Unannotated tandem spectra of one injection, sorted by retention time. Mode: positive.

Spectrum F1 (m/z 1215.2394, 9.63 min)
{"peak_mz": [167.0583, 223.0663, 239.0968, 299.0566, 355.0719, 359.0264, 371.0963, 373.0787, 429.0879, 445.1125, 1077.2317, 1077.2726, 1078.2811, 1080.2697, 1211.2612, 1212.2552, 1213.2501, 1215.2306],
 "int": [244, 226, 210, 289, 918, 485, 678, 195, 568, 342, 128, 182, 149, 164, 292, 451, 999, 906]}

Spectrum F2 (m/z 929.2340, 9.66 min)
{"peak_mz": [224.0605, 285.0072, 299.0603, 300.0636, 301.0511, 355.0636, 356.0589, 357.0721, 358.0474, 359.0222, 360.0293, 361.0191, 371.1051, 373.0956, 429.0878, 432.0924, 446.1174, 929.2291],
 "int": [12, 11, 29, 21, 17, 42, 41, 37, 12, 24, 27, 12, 19, 17, 27, 11, 14, 999]}

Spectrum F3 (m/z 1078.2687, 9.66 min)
{"peak_mz": [223.0602, 225.0375, 239.0985, 299.0638, 301.0575, 355.0707, 356.0794, 357.0634, 358.9952, 359.0356, 371.1062, 372.1002, 373.0907, 374.0849, 429.0861, 430.0827, 431.0848, 1078.2727],
 "int": [25, 30, 31, 36, 32, 58, 48, 58, 22, 42, 43, 35, 26, 20, 24, 17, 44, 999]}

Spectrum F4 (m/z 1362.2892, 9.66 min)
{"peak_mz": [359.0586, 541.1273, 542.1218, 543.0942, 615.1284, 617.1530, 729.1463, 1225.1211, 1225.3142, 1226.0844, 1226.3102, 1227.0825, 1227.3098, 1228.3186, 1229.1659, 1229.3005, 1230.3053, 1362.2812],
 "int": [73, 156, 98, 66, 74, 60, 90, 108, 925, 106, 897, 81, 999, 758, 82, 330, 197, 196]}

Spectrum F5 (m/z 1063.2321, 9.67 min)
{"peak_mz": [224.0703, 284.9959, 287.0070, 300.0619, 355.0694, 357.0713, 358.0695, 361.0217, 371.1097, 929.1977, 929.2417, 930.2263, 931.2317, 1060.2883, 1061.0425, 1061.1753, 1061.2426, 1063.2346],
 "int": [54, 47, 71, 49, 56, 70, 50, 69, 63, 142, 136, 140, 191, 54, 47, 365, 904, 999]}

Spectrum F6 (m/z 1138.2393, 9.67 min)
{"peak_mz": [101.0743, 158.9641, 168.0508, 239.0983, 357.0643, 360.0108, 507.0866, 931.2413, 1078.2906, 1079.2393, 1080.2350, 1082.2063, 1135.2454, 1138.2424],
 "int": [42, 56, 59, 157, 57, 41, 41, 39, 55, 54, 43, 45, 62, 999]}

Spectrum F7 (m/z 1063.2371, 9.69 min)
{"peak_mz": [223.0610, 299.0499, 355.0748, 357.0653, 359.0308, 360.0269, 372.1034, 373.0999, 429.1034, 431.0893, 929.2151, 929.2510, 930.1990, 931.1956, 931.2444, 1061.0624, 1061.2351, 1063.2323],
 "int": [73, 97, 89, 56, 67, 70, 60, 201, 60, 81, 143, 167, 153, 57, 73, 167, 877, 999]}

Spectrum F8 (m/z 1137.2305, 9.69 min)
{"peak_mz": [149.0468, 167.0620, 239.0918, 240.0990, 357.0582, 359.0336, 371.0942, 373.0681, 418.9945, 434.0753, 757.0032, 931.1442, 931.2300, 933.1819, 1077.1851, 1080.2927, 1081.2529, 1135.2672],
 "int": [591, 870, 999, 605, 910, 557, 795, 598, 639, 659, 761, 741, 571, 679, 598, 598, 625, 890]}

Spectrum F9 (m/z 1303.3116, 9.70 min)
{"peak_mz": [225.0498, 467.0872, 541.1021, 541.1483, 542.1286, 543.0801, 543.1268, 544.1259, 545.1016, 689.1564, 732.1547, 1230.3124, 1231.3091, 1232.3212, 1233.1166, 1233.3110, 1301.3138, 1303.3030],
 "int": [74, 73, 131, 93, 93, 101, 247, 156, 85, 68, 112, 175, 194, 150, 72, 87, 783, 999]}

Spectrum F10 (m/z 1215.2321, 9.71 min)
{"peak_mz": [167.0553, 223.0617, 239.0962, 285.0127, 299.0604, 355.0705, 359.0173, 371.0370, 371.0987, 373.0746, 415.0323, 429.0860, 445.1113, 1211.2512, 1212.2473, 1213.1501, 1213.2467, 1215.2311],
 "int": [97, 108, 110, 157, 326, 633, 170, 100, 435, 151, 112, 280, 179, 272, 467, 329, 999, 983]}

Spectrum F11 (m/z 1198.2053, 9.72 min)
{"peak_mz": [190.0524, 239.0905, 241.1024, 299.0625, 541.1089, 744.9260, 921.1084, 1061.2363, 1063.1720, 1195.2438, 1195.3091, 1196.2238, 1198.2153],
 "int": [45, 56, 54, 52, 49, 44, 41, 45, 49, 70, 56, 57, 999]}

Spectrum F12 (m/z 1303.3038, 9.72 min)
{"peak_mz": [355.0714, 361.0458, 469.0960, 541.1190, 542.1160, 543.1143, 544.1179, 545.1000, 616.1262, 617.1320, 731.1480, 733.1520, 1230.3175, 1231.3384, 1232.2981, 1233.2736, 1301.3231, 1303.2943],
 "int": [54, 47, 66, 147, 135, 140, 127, 90, 42, 63, 68, 66, 67, 68, 68, 44, 530, 999]}

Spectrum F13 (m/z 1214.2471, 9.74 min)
{"peak_mz": [167.0591, 226.9580, 239.1003, 299.0630, 355.0768, 359.0269, 371.0841, 371.1089, 429.1004, 445.1207, 1077.2677, 1078.2517, 1079.2462, 1211.2014, 1211.2566, 1212.0900, 1212.2566, 1214.2426],
 "int": [55, 63, 92, 68, 230, 59, 62, 131, 78, 76, 90, 45, 60, 225, 309, 82, 566, 999]}

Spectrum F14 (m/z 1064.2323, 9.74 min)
{"peak_mz": [158.9537, 226.9595, 355.0683, 356.0496, 357.0364, 358.0237, 361.0378, 927.2415, 929.2314, 1061.0542, 1061.2258, 1061.9275, 1062.0699, 1062.2339, 1064.2332],
 "int": [56, 74, 76, 61, 56, 58, 72, 61, 94, 125, 740, 114, 107, 999, 768]}

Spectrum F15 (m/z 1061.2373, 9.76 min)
{"peak_mz": [147.0673, 223.0712, 239.0965, 297.0677, 299.0622, 355.0701, 357.0669, 359.0204, 361.0095, 371.0883, 371.1121, 372.0998, 373.0809, 429.0885, 431.0961, 446.1239, 931.2092, 1061.2476],
 "int": [95, 107, 135, 126, 154, 375, 177, 193, 112, 122, 147, 138, 93, 104, 125, 127, 92, 999]}

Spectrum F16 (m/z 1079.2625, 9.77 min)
{"peak_mz": [167.0587, 216.9173, 226.9517, 227.0399, 239.0601, 299.0620, 357.0714, 489.0291, 1076.9645, 1077.0297, 1077.1088, 1077.2583, 1079.2606],
 "int": [62, 44, 155, 58, 48, 49, 54, 45, 44, 86, 77, 624, 999]}

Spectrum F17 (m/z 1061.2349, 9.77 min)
{"peak_mz": [223.0522, 226.0397, 226.9527, 299.0674, 301.0540, 355.0632, 356.0684, 357.0708, 360.0361, 363.0372, 372.1037, 373.0788, 429.0706, 430.0857, 445.1120, 685.4487, 930.2376, 1061.2268],
 "int": [115, 91, 141, 193, 106, 232, 159, 129, 169, 79, 211, 165, 121, 129, 113, 91, 79, 999]}

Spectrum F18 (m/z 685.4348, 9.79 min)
{"peak_mz": [685.4337],
 "int": [999]}

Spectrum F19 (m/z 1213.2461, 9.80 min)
{"peak_mz": [149.0565, 167.0563, 239.0813, 240.0867, 313.1174, 355.0631, 357.0688, 361.0334, 416.0446, 429.1162, 550.0609, 556.8915, 697.0469, 1077.2563, 1079.1870, 1079.2888, 1211.2393, 1213.2473],
 "int": [31, 46, 36, 31, 38, 41, 33, 29, 35, 32, 33, 28, 35, 44, 31, 41, 428, 999]}

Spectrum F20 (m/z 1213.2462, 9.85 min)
{"peak_mz": [96.0553, 114.0751, 135.8642, 167.0582, 207.0360, 225.0447, 226.9503, 239.0937, 241.1001, 299.0164, 443.2298, 498.9062, 567.0445, 1078.1907, 1210.2495, 1210.3328, 1211.2512, 1213.2484],
 "int": [33, 36, 29, 75, 43, 40, 36, 80, 49, 27, 31, 29, 27, 27, 27, 28, 465, 999]}

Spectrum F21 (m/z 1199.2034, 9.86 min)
{"peak_mz": [218.9259, 226.9503, 240.0984, 358.0139, 362.9203, 430.9138, 1062.1903, 1062.2565, 1064.2406, 1139.2556, 1196.1663, 1196.2808, 1197.0278, 1197.1333, 1197.2100, 1199.2076],
 "int": [48, 78, 64, 49, 93, 50, 77, 47, 69, 49, 49, 100, 80, 352, 999, 966]}

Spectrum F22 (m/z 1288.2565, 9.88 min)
{"peak_mz": [359.0547, 467.1049, 541.1146, 542.1271, 615.1349, 616.1490, 729.1480, 1225.3163, 1226.3180, 1227.3164, 1228.3041, 1229.3105, 1284.9915, 1285.1321, 1285.2605, 1286.0931, 1286.2668, 1288.2717],
 "int": [90, 141, 421, 95, 140, 50, 152, 200, 179, 165, 131, 176, 45, 90, 463, 94, 701, 999]}

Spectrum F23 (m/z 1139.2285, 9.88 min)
{"peak_mz": [135.0164, 167.0550, 239.0940, 300.0662, 355.0647, 357.0681, 433.0851, 662.0941, 699.0629, 771.0073, 832.0709, 910.0392, 1004.1934, 1136.2133, 1136.2717, 1137.2365, 1139.2223],
 "int": [41, 88, 71, 44, 55, 48, 40, 44, 37, 51, 39, 37, 37, 41, 59, 921, 999]}

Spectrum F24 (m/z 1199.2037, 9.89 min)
{"peak_mz": [101.0593, 200.9560, 226.9475, 362.9195, 534.9845, 1061.2407, 1064.2427, 1135.2394, 1195.2207, 1196.1637, 1196.2277, 1197.2061, 1199.1947],
 "int": [55, 61, 118, 78, 72, 117, 59, 71, 54, 56, 107, 682, 999]}

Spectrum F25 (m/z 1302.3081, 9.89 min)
{"peak_mz": [226.9528, 239.0941, 359.0512, 360.0446, 469.0999, 541.1211, 542.1218, 543.1121, 544.1181, 545.1191, 616.1274, 731.1580, 1229.3014, 1230.2794, 1231.2891, 1231.3540, 1232.2599, 1302.3007],
 "int": [101, 71, 90, 72, 100, 152, 128, 171, 104, 96, 90, 79, 115, 72, 136, 106, 76, 999]}

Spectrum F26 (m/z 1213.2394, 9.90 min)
{"peak_mz": [149.0473, 170.0536, 225.0553, 226.0555, 226.9449, 239.0874, 285.0427, 299.0649, 355.0726, 357.0673, 412.8614, 534.9692, 960.5591, 1079.2935, 1209.2476, 1211.2439, 1213.2546],
 "int": [26, 25, 39, 32, 31, 53, 25, 31, 32, 27, 27, 32, 27, 27, 36, 341, 999]}

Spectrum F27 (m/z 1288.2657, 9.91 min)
{"peak_mz": [285.0336, 359.0479, 467.1094, 541.1206, 615.1357, 689.1808, 729.1467, 1225.2269, 1225.3292, 1226.2444, 1226.3247, 1227.3312, 1228.3082, 1229.3323, 1285.1964, 1285.2830, 1286.2808, 1288.2753],
 "int": [79, 70, 60, 234, 127, 84, 170, 65, 168, 74, 120, 97, 135, 72, 216, 453, 489, 999]}

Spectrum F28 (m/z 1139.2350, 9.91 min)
{"peak_mz": [167.0636, 239.0901, 270.9781, 294.9345, 357.0762, 373.0743, 491.0556, 552.0270, 655.1254, 1003.2156, 1121.2269, 1135.1768, 1136.2504, 1137.0327, 1137.2323, 1139.2368],
 "int": [40, 110, 37, 30, 36, 32, 39, 43, 38, 34, 38, 31, 102, 50, 799, 999]}

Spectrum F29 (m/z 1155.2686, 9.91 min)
{"peak_mz": [117.0717, 171.0510, 174.9492, 226.9554, 240.0912, 300.0626, 362.9302, 491.0659, 541.0784, 1151.1642, 1151.2749, 1152.2582, 1152.3193, 1152.9688, 1153.0201, 1153.1605, 1153.2745, 1155.2737],
 "int": [55, 44, 44, 130, 68, 48, 55, 48, 56, 64, 262, 227, 175, 54, 48, 244, 999, 799]}

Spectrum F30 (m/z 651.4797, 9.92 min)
{"peak_mz": [109.1080, 167.0609, 226.9559, 282.9838, 283.1336, 284.1376, 285.1289, 324.1695, 651.4817],
 "int": [42, 37, 47, 31, 999, 148, 56, 30, 105]}

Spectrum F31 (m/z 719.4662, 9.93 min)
{"peak_mz": [283.0746, 283.1330, 284.1371, 285.1216, 651.4778, 652.4810],
 "int": [45, 999, 190, 37, 162, 61]}

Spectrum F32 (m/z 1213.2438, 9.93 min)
{"peak_mz": [167.0590, 223.0706, 239.0930, 240.0962, 241.0952, 299.0561, 300.0575, 314.1125, 355.0800, 356.0602, 360.0393, 478.9550, 1079.2518, 1080.2144, 1209.2494, 1211.0802, 1211.2502, 1213.2347],
 "int": [41, 43, 85, 56, 37, 50, 29, 33, 42, 41, 40, 41, 32, 31, 31, 56, 463, 999]}

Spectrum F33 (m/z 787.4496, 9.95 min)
{"peak_mz": [283.1333, 284.1391, 285.1096, 651.4329, 651.4814, 652.4840, 653.4707],
 "int": [999, 163, 32, 54, 205, 64, 37]}

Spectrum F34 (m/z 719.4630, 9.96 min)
{"peak_mz": [283.1336, 284.1343, 285.1282, 651.4744, 652.4767],
 "int": [999, 161, 76, 151, 85]}

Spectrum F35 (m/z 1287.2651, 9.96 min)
{"peak_mz": [226.9488, 239.1044, 285.0333, 541.1194, 542.1207, 608.9901, 615.1427, 803.1259, 1219.1779, 1225.3140, 1226.3054, 1227.2987, 1228.1749, 1228.3062, 1229.2794, 1285.0238, 1285.2749, 1287.2645],
 "int": [40, 98, 49, 82, 42, 35, 58, 40, 43, 103, 43, 89, 39, 80, 76, 74, 526, 999]}

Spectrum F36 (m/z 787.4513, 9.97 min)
{"peak_mz": [283.1326, 284.1363, 285.1320, 651.4646, 652.4792],
 "int": [999, 153, 56, 137, 103]}

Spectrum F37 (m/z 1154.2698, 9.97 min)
{"peak_mz": [167.0506, 226.9545, 239.0925, 240.1004, 299.0657, 300.9666, 418.9904, 430.0872, 430.9137, 541.1443, 594.9608, 877.9420, 1150.2894, 1151.1389, 1151.2861, 1152.1249, 1152.2793, 1154.2675],
 "int": [46, 34, 72, 49, 40, 38, 42, 39, 35, 33, 32, 30, 40, 63, 282, 56, 375, 999]}

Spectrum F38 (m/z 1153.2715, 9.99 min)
{"peak_mz": [167.0567, 221.0907, 226.9556, 239.0908, 241.0919, 297.0865, 359.0343, 429.0921, 430.9172, 476.0010, 609.9967, 834.0557, 1149.3134, 1151.0396, 1151.1636, 1151.2603, 1151.2952, 1153.2627],
 "int": [53, 36, 46, 44, 40, 27, 34, 27, 32, 31, 30, 46, 29, 33, 77, 256, 277, 999]}

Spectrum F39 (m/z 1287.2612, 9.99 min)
{"peak_mz": [239.0952, 285.0333, 298.9876, 355.0714, 358.0304, 359.0240, 583.1254, 615.1420, 699.0346, 729.1577, 1225.2889, 1226.3052, 1227.3088, 1228.2992, 1284.2596, 1285.0472, 1285.2590, 1287.2717],
 "int": [42, 34, 41, 44, 43, 34, 42, 40, 50, 39, 122, 73, 71, 60, 36, 64, 506, 999]}

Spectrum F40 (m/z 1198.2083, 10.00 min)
{"peak_mz": [150.0493, 158.9601, 226.9520, 239.0897, 240.0870, 300.0677, 313.1094, 421.0180, 430.9131, 430.9523, 505.0937, 541.1111, 1061.2499, 1195.2091, 1196.0155, 1196.0665, 1196.2272, 1198.2059],
 "int": [55, 53, 134, 71, 48, 56, 49, 49, 52, 49, 55, 53, 51, 220, 53, 49, 251, 999]}

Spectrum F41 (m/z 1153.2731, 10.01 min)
{"peak_mz": [167.0537, 198.1239, 225.0460, 226.9539, 239.0929, 240.0931, 299.0553, 355.0720, 356.0715, 359.0151, 360.9496, 373.0945, 431.1125, 551.0252, 1151.1390, 1151.2130, 1151.2892, 1153.2755],
 "int": [88, 30, 31, 68, 71, 38, 34, 68, 44, 51, 37, 33, 35, 41, 51, 124, 457, 999]}

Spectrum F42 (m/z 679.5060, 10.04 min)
{"peak_mz": [200.9541, 311.1646, 312.1658, 313.1596, 679.5035],
 "int": [43, 999, 109, 67, 228]}

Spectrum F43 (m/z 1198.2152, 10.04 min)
{"peak_mz": [226.9500, 239.0968, 240.0891, 355.0533, 357.0724, 362.9263, 639.0483, 1061.2557, 1063.1885, 1195.0918, 1195.2308, 1196.1504, 1196.2321, 1198.2148],
 "int": [132, 187, 81, 72, 61, 69, 65, 80, 62, 74, 332, 264, 379, 999]}

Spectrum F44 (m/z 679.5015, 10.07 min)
{"peak_mz": [200.9521, 226.9576, 311.1631, 312.1668, 313.1547, 679.5071],
 "int": [43, 36, 999, 158, 68, 223]}

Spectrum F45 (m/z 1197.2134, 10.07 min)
{"peak_mz": [167.0502, 225.0305, 226.9437, 239.0853, 241.0868, 362.9355, 429.1134, 430.9157, 536.9486, 685.9829, 822.9565, 1061.2515, 1062.1721, 1063.2130, 1195.1031, 1195.2052, 1197.2107],
 "int": [119, 74, 107, 169, 75, 67, 95, 84, 93, 66, 84, 114, 79, 76, 62, 390, 999]}

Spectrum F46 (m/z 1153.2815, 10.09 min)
{"peak_mz": [226.9515, 239.0947, 299.0593, 355.0747, 356.0644, 371.0786, 372.1051, 373.1058, 1151.0286, 1151.2876, 1153.2817],
 "int": [40, 23, 39, 24, 24, 22, 32, 20, 22, 675, 999]}

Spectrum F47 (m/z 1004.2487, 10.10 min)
{"peak_mz": [223.0564, 226.9483, 299.0685, 301.0453, 355.0655, 356.0727, 357.0631, 359.0144, 360.0147, 361.0245, 371.0995, 372.1019, 373.0984, 374.0976, 430.0823, 1001.2440, 1002.2680, 1004.2504],
 "int": [18, 39, 25, 17, 49, 22, 47, 32, 22, 20, 38, 17, 48, 21, 14, 22, 24, 999]}

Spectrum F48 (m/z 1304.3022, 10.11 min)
{"peak_mz": [135.0511, 285.0114, 285.0396, 294.9417, 429.0873, 491.0566, 541.0618, 541.1066, 542.1275, 545.1041, 655.1109, 729.1479, 1256.0935, 1301.3120, 1302.0088, 1302.1265, 1302.3202, 1304.2919],
 "int": [55, 74, 78, 62, 56, 66, 87, 235, 81, 64, 85, 72, 58, 405, 95, 69, 665, 999]}

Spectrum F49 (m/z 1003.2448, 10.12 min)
{"peak_mz": [285.0074, 299.0635, 300.0609, 301.0561, 355.0661, 356.0645, 357.0665, 359.0297, 360.0308, 371.0972, 372.1037, 373.0831, 375.0901, 429.0847, 430.0872, 431.0930, 445.1266, 1003.2455],
 "int": [28, 61, 27, 23, 85, 45, 51, 55, 29, 41, 27, 34, 23, 32, 23, 26, 21, 999]}

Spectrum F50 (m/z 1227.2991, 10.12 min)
{"peak_mz": [285.0105, 299.0612, 355.0710, 356.0683, 371.1106, 373.1044, 429.0829, 467.1048, 541.1185, 542.1121, 543.1190, 544.1264, 615.1284, 1154.2921, 1224.3325, 1225.1697, 1225.3131, 1227.3011],
 "int": [42, 75, 79, 56, 42, 43, 49, 46, 172, 78, 119, 44, 58, 53, 41, 115, 649, 999]}

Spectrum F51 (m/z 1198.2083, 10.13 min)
{"peak_mz": [226.9237, 239.0952, 361.0548, 430.9145, 965.0385, 1005.2495, 1063.2618, 1064.2896, 1195.2250, 1196.0934, 1196.2089, 1198.2195],
 "int": [59, 57, 65, 61, 55, 83, 73, 103, 262, 69, 325, 999]}

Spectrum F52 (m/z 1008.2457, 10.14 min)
{"peak_mz": [226.9529, 1003.2612, 1004.2539, 1005.2451, 1006.0746, 1006.2460, 1008.2476],
 "int": [54, 43, 494, 999, 52, 607, 174]}

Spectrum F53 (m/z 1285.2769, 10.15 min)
{"peak_mz": [239.0965, 299.0635, 356.0693, 357.0648, 371.0940, 372.0954, 418.9976, 429.0910, 563.0583, 1151.2256, 1151.2822, 1152.2125, 1152.2922, 1153.2843, 1154.2531, 1225.3165, 1226.3514, 1227.2981],
 "int": [452, 485, 530, 401, 356, 401, 433, 812, 352, 420, 718, 556, 892, 999, 411, 320, 598, 498]}

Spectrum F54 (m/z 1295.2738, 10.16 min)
{"peak_mz": [359.0515, 467.0944, 541.1201, 542.1100, 543.1104, 544.1230, 615.1434, 729.1338, 730.1610, 1225.2618, 1226.3203, 1227.2634, 1227.3195, 1228.2943, 1229.3019, 1291.2405, 1292.2424, 1293.2448],
 "int": [177, 289, 999, 623, 305, 167, 267, 269, 272, 216, 362, 246, 409, 234, 172, 278, 289, 183]}

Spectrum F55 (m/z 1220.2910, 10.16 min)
{"peak_mz": [299.0625, 355.0687, 359.0234, 371.0962, 372.0983, 373.0835, 429.0835, 445.1245, 541.1179, 542.1215, 655.1330, 1151.2799, 1153.2914, 1215.2490, 1216.2469, 1217.2361, 1218.1659, 1218.2373],
 "int": [452, 999, 401, 880, 237, 234, 557, 237, 755, 321, 277, 279, 324, 380, 541, 578, 263, 287]}

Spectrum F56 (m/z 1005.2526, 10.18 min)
{"peak_mz": [158.9631, 216.9180, 225.0784, 226.9573, 285.0224, 299.0366, 355.0752, 358.0633, 360.0328, 362.8861, 371.0927, 430.9287, 437.8288, 804.4871, 1002.8817, 1003.1094, 1003.2458, 1005.2529],
 "int": [68, 73, 60, 221, 62, 62, 62, 51, 53, 51, 54, 98, 53, 64, 51, 138, 999, 853]}

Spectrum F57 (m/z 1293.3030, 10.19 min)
{"peak_mz": [285.0356, 467.1010, 541.1252, 542.1285, 543.1164, 544.1082, 615.1277, 729.1498, 730.1708, 1225.2947, 1226.3165, 1227.3118, 1228.3206, 1288.2743, 1289.2571, 1290.2587, 1291.2673, 1293.2844],
 "int": [232, 331, 999, 560, 356, 151, 327, 234, 228, 228, 370, 232, 281, 182, 556, 691, 600, 152]}

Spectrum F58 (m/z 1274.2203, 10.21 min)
{"peak_mz": [224.0625, 493.0513, 573.7457, 626.8465, 675.1173, 923.0809, 955.0022, 1137.2430, 1138.2429, 1233.2738, 1271.2241, 1272.1239, 1272.2383],
 "int": [98, 91, 94, 88, 117, 123, 107, 120, 91, 92, 738, 360, 999]}

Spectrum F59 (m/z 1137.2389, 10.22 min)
{"peak_mz": [167.0588, 226.9578, 239.1026, 240.0984, 241.0921, 299.0640, 355.0675, 359.0243, 373.0802, 418.9895, 429.0782, 1003.2100, 1003.2916, 1004.2623, 1005.2504, 1065.2290, 1135.2424, 1137.2412],
 "int": [80, 58, 140, 116, 127, 146, 217, 99, 63, 54, 80, 64, 56, 91, 71, 76, 229, 999]}

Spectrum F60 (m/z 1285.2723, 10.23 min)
{"peak_mz": [167.0543, 223.0558, 226.9483, 239.0936, 355.0663, 356.0616, 359.0736, 371.1003, 429.0881, 431.0520, 490.0652, 1151.2690, 1225.3130, 1226.2483, 1226.3317, 1227.3523, 1228.3203, 1285.2653],
 "int": [97, 101, 129, 231, 235, 115, 76, 83, 102, 80, 108, 113, 116, 76, 92, 102, 86, 999]}

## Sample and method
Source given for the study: animalia
Acquired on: maXis
Preparation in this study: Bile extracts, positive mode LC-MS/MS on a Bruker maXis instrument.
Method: positive mode LC-MS/MS, maXis
Material: bile
Project: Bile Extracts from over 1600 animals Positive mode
